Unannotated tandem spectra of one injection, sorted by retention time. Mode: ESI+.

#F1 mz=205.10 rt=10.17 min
#mass/charge, RA
187.0688, 100

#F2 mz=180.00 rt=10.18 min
#mass/charge, RA
55.9340, 100

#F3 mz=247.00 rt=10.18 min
#mass/charge, RA
55.0528, 22
97.1019, 12
171.0975, 67
171.1134, 24
202.8719, 9
229.0850, 27
229.1428, 100
229.1663, 55

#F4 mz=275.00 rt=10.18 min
#mass/charge, RA
121.0273, 47
144.0446, 34
157.0388, 53
157.0489, 71
201.0805, 100
201.0915, 40
217.0805, 42
229.1524, 85
247.0911, 44

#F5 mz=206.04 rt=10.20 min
#mass/charge, RA
72.9372, 100

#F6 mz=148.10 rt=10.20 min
#mass/charge, RA
65.0382, 13
148.0999, 100

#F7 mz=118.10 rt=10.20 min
#mass/charge, RA
55.9341, 27
57.9333, 3
58.0648, 100
59.0720, 24
59.9285, 6
61.9271, 7
71.9296, 37
72.9362, 92
76.9307, 9
89.9404, 18
89.9470, 3
100.9392, 2

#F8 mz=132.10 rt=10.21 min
#mass/charge, RA
56.9343, 20
62.9290, 50
71.9315, 48
72.9332, 50
72.9410, 42
73.9362, 50
77.0353, 10
89.9359, 8
89.9404, 11
90.9045, 100
90.9485, 50
103.9537, 8
113.9552, 34

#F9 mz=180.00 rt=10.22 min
#mass/charge, RA
121.0701, 100

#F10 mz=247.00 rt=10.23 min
#mass/charge, RA
97.1026, 7
171.1001, 11
229.1463, 100

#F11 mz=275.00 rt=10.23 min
#mass/charge, RA
201.0872, 100

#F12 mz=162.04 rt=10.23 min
#mass/charge, RA
55.9344, 8
70.0646, 17
72.9404, 6
73.0283, 100
116.0697, 40
131.0725, 3

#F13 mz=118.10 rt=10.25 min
#mass/charge, RA
55.9334, 29
56.9437, 7
58.0642, 86
59.0720, 32
59.9300, 7
71.9282, 30
72.9365, 100
76.9317, 11
89.9400, 24

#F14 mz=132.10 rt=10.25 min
#mass/charge, RA
55.9347, 26
56.9345, 36
62.9288, 70
62.9786, 8
71.9287, 30
72.9357, 100
73.9382, 61
78.0473, 18
89.9363, 19
89.9517, 14
90.9006, 75
90.9391, 60
103.9551, 15
113.9611, 11

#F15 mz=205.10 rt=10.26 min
#mass/charge, RA
93.0691, 53
115.0555, 59
128.0559, 42
130.9263, 84
131.0862, 42
146.0560, 100
149.0224, 67
188.0670, 25

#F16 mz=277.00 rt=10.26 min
#mass/charge, RA
231.1673, 100

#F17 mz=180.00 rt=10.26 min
#mass/charge, RA
92.0625, 93
120.9524, 15
138.9675, 100

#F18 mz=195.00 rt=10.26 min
#mass/charge, RA
93.0722, 32
107.0487, 23
121.0626, 37
135.1134, 78
163.0765, 85
165.0658, 100
167.0832, 57
177.0901, 22

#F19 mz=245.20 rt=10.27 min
#mass/charge, RA
55.0603, 100

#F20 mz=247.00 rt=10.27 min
#mass/charge, RA
55.0543, 9
58.0719, 9
69.0662, 17
70.0615, 12
88.0770, 20
106.0833, 15
107.0882, 6
131.0846, 20
171.1395, 12
172.8634, 8
229.1458, 100
229.1744, 34
229.2348, 74

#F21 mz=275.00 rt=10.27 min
#mass/charge, RA
105.0702, 43
161.1333, 79
171.0980, 41
257.1732, 100

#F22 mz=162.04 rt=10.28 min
#mass/charge, RA
55.9344, 7
70.0650, 35
73.0279, 100
116.0701, 41
144.0699, 14

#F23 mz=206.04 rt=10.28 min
#mass/charge, RA
160.0985, 100

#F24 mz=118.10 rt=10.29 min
#mass/charge, RA
55.9328, 31
58.0646, 100
59.0730, 31
59.9302, 7
61.9267, 3
71.9292, 36
72.9370, 97
76.9296, 5
76.9396, 4
89.9390, 24

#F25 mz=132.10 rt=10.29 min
#mass/charge, RA
55.9344, 28
56.9386, 5
62.9292, 57
62.9822, 6
71.9294, 37
72.9351, 56
73.9379, 44
89.9387, 31
90.9039, 100
90.9413, 19
90.9790, 10
103.9556, 11

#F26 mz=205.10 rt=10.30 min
#mass/charge, RA
79.0559, 22
91.0558, 5
119.0799, 5
128.0641, 11
130.9248, 11
149.0198, 27
188.0720, 100

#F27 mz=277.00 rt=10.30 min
#mass/charge, RA
55.9370, 100

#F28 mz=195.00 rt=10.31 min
#mass/charge, RA
79.0551, 88
81.0704, 40
121.0260, 73
133.0663, 76
163.0717, 56
167.0654, 100
177.1283, 59

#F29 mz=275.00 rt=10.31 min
#mass/charge, RA
126.9714, 53
257.1773, 100

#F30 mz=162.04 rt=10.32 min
#mass/charge, RA
57.9354, 9
70.0632, 21
73.0277, 100
74.9362, 7
89.9400, 7
89.9494, 2
116.0707, 45
134.0787, 12

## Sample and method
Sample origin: Mus musculus
Instrument: ABI Sciex 5600 TripleTOF
Material: serum
Treatment: none (chow diet)
Genotype: Ahr heterozygous (Ahr+/-)
Sample: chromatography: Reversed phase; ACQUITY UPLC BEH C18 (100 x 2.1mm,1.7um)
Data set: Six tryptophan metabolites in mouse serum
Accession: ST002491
